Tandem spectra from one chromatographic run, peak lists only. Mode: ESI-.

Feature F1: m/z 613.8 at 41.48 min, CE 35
High:
461.0, 555.9, 567.7, 570.0, 591.0, 595.1, 595.9
Mid:
567.0, 578.8, 586.4

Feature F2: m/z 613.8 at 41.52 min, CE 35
High:
505.1, 567.3, 570.0, 570.8, 595.0, 596.4
Mid:
544.6, 568.8, 578.3, 590.3

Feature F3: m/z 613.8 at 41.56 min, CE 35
High:
428.5, 472.6, 516.0, 546.7, 568.0, 569.2, 590.1, 598.9, 613.4
Mid:
551.9

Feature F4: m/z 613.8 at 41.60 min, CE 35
High:
494.4, 567.3, 586.3, 595.4
Mid:
427.2, 497.9, 531.9, 551.2, 569.9, 578.5

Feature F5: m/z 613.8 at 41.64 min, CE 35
High:
172.2, 435.5, 568.0, 595.1, 596.9
Mid:
409.0, 517.1, 529.3, 544.8, 599.0

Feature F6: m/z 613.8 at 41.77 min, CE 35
High:
503.0, 568.0, 576.9, 581.1, 590.4, 594.9, 604.9
Mid:
466.9, 554.1, 595.9

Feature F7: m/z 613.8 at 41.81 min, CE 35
High:
567.0, 567.9, 595.7, 596.3, 604.2, 605.1
Mid:
547.4, 561.0, 591.0, 599.0

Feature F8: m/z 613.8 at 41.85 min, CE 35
High:
215.1, 507.7, 519.4, 546.0, 549.9, 567.8, 569.4, 572.5, 575.1, 605.5

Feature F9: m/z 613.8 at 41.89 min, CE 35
High:
567.2, 568.1, 577.7, 586.8, 590.3
Mid:
525.2, 553.1, 569.8, 591.1, 595.4

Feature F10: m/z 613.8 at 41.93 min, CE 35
High:
340.9, 427.2, 451.6, 516.9, 566.9, 567.8, 568.7, 571.8, 577.4, 595.9

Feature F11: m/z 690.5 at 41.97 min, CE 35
High:
644.3, 672.1
Mid:
503.7, 563.0, 599.9, 616.1, 652.3, 658.3, 667.5, 672.8

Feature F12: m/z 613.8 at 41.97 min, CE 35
High:
565.8, 567.3, 577.5, 581.8, 596.6
Mid:
297.0, 556.0, 568.2, 585.1, 595.3

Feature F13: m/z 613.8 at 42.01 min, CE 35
High:
532.4, 567.3, 596.0
Mid:
472.6, 518.1, 567.9, 578.1, 584.4, 594.5, 613.9

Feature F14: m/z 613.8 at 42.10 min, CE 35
High:
556.4, 567.8, 578.0, 582.0, 591.3, 595.2, 596.1
Mid:
460.1, 565.0, 566.7

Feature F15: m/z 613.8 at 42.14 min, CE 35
High:
436.9, 514.9, 517.4, 545.2, 549.1, 595.1, 596.0
Mid:
384.0, 508.0, 568.0

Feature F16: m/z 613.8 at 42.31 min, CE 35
High:
577.1, 582.1, 594.6, 595.6, 605.1
Mid:
295.1, 511.5, 523.0, 567.1, 569.8

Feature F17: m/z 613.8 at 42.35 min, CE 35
High:
506.0, 566.8, 591.0, 595.5, 596.2
Mid:
451.1, 566.1, 568.1, 577.7, 604.8

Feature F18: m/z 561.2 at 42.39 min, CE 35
High:
543.0
Mid:
486.8, 489.1, 497.1, 504.0, 515.7, 517.4, 527.5, 533.1, 539.5

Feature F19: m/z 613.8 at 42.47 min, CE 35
High:
459.9, 518.5, 549.1, 553.5, 566.9, 568.8, 581.5, 595.4, 596.6, 604.7

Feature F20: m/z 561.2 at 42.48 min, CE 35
High:
399.0, 465.0, 515.1, 517.2, 518.6, 530.7, 540.3, 551.3
Mid:
494.0, 516.0

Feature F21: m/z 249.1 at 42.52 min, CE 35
High:
231.2
Mid:
187.0
Low:
170.9, 205.1, 207.0, 213.0, 215.2, 217.3

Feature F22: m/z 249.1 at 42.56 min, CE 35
High:
231.2
Mid:
187.0
Low:
171.0, 180.8, 213.0

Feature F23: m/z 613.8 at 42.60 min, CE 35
High:
489.0, 567.1, 568.0, 572.9, 594.5, 595.7, 604.4
Mid:
452.1, 523.9, 526.5

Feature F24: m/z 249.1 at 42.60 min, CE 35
High:
231.1
Mid:
187.1, 213.1
Low:
204.8, 221.1

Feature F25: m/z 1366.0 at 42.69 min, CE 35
High:
1364.9

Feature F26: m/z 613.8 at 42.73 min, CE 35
High:
567.4, 571.2, 596.0, 596.8
Mid:
452.5, 497.0, 541.3, 568.5, 584.9, 605.0

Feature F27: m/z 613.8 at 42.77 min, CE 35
High:
387.1, 397.2, 508.7, 567.0, 567.8, 569.1, 570.6, 596.8, 613.8
Mid:
598.6

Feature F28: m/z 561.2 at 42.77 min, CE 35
High:
542.9, 553.1
Mid:
288.0, 384.5, 487.2, 487.8, 501.3, 515.4, 522.2, 527.0

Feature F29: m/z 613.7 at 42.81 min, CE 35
High:
546.0, 591.2, 593.2, 604.9
Mid:
367.9, 405.1, 439.0, 541.2, 568.0, 570.5

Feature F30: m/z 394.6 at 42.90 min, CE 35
High:
348.1, 349.3, 350.5
Mid:
126.1, 186.1, 327.1, 351.3, 376.2, 376.9, 379.2

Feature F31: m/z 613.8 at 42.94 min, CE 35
High:
458.4, 581.6, 595.3, 596.3, 599.2
Mid:
272.0, 518.1, 555.6, 567.2, 605.1

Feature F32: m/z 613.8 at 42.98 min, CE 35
High:
511.2, 528.9, 567.9, 594.7, 604.3
Mid:
450.2, 456.1, 570.8, 576.9

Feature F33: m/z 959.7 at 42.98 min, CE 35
High:
893.5
Mid:
941.0, 941.9

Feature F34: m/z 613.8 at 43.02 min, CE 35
High:
310.7, 561.3, 567.9, 578.1, 581.2, 595.1, 596.0, 606.3
Mid:
528.7, 553.3

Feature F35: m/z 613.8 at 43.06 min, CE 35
High:
552.6, 565.1, 567.2, 568.2, 569.5, 577.4, 586.9, 589.6, 590.4, 605.4

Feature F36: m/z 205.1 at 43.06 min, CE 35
High:
187.0

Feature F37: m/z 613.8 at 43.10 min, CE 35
High:
566.6, 567.3, 568.0, 569.9, 603.9
Mid:
315.1, 525.9, 548.3, 590.0, 595.9

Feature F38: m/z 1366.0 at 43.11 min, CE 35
High:
1206.0

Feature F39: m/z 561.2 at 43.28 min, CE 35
High:
515.5, 542.8
Mid:
433.0, 485.0, 514.3, 517.7
Low:
347.5, 413.4, 475.6, 477.9

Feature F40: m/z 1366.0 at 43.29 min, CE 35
High:
1358.1

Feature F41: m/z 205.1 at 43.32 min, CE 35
High:
187.0
Low:
160.9

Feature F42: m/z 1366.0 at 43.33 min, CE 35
High:
1332.4

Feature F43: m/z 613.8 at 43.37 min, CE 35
High:
472.8, 553.3, 564.8, 566.6, 567.9, 596.1, 604.2
Mid:
554.4, 585.9, 614.0

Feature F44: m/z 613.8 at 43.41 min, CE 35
High:
566.9, 590.8
Mid:
322.2, 361.1, 396.1, 523.9, 550.9, 577.2, 582.1, 613.9

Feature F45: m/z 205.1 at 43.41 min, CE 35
High:
187.1

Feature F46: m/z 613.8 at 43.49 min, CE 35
High:
567.1, 595.8
Mid:
522.8, 549.9, 558.9, 568.2, 570.2, 593.4, 597.1, 613.7

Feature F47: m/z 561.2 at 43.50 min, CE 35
High:
465.3, 515.2, 516.9, 530.6, 537.6, 542.7, 547.3, 551.9
Mid:
487.2, 561.0

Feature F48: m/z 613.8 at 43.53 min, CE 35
High:
540.5, 544.8, 566.9, 595.3
Mid:
334.1, 413.7, 488.0, 551.9, 570.0, 596.1

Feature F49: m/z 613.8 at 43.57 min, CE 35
High:
370.1, 399.1, 566.7, 567.7, 574.4, 585.6, 595.0
Mid:
516.1, 545.1, 613.7

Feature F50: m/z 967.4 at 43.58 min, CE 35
High:
805.8, 807.2, 872.5, 943.0
Mid:
903.8, 967.7

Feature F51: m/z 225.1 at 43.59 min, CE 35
High:
207.0
Mid:
209.0
Low:
179.0, 181.1

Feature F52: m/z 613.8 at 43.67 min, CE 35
High:
520.9, 559.1, 567.4, 575.4, 595.2, 604.7, 605.6
Mid:
475.6, 568.0, 596.1

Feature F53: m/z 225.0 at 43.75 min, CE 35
High:
207.1, 209.0
Low:
180.9

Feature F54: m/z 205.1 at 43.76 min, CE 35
High:
187.1

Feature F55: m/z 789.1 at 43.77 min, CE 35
High:
475.6, 674.8, 730.7, 734.8, 742.9, 745.2, 766.7
Mid:
721.4, 724.9, 765.2

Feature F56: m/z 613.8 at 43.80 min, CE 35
High:
567.1, 603.5
Mid:
506.3, 564.7, 568.1, 569.6, 570.6, 577.3, 586.6, 591.3

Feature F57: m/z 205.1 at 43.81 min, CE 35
High:
187.1
Low:
161.1, 188.9

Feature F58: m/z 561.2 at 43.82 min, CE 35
High:
465.0, 514.8, 543.0
Mid:
417.3, 445.0, 515.5, 544.0
Low:
407.1, 516.7, 529.8

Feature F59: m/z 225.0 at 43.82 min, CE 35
High:
207.1, 209.0
Low:
181.0

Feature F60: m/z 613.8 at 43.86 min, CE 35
High:
480.4, 517.3, 525.0, 555.0, 585.9, 594.6, 596.2, 597.2, 605.4, 613.8

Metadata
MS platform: LTQ-FT (Thermo Fisher Scientific)
Sample: blank injection
Dataset: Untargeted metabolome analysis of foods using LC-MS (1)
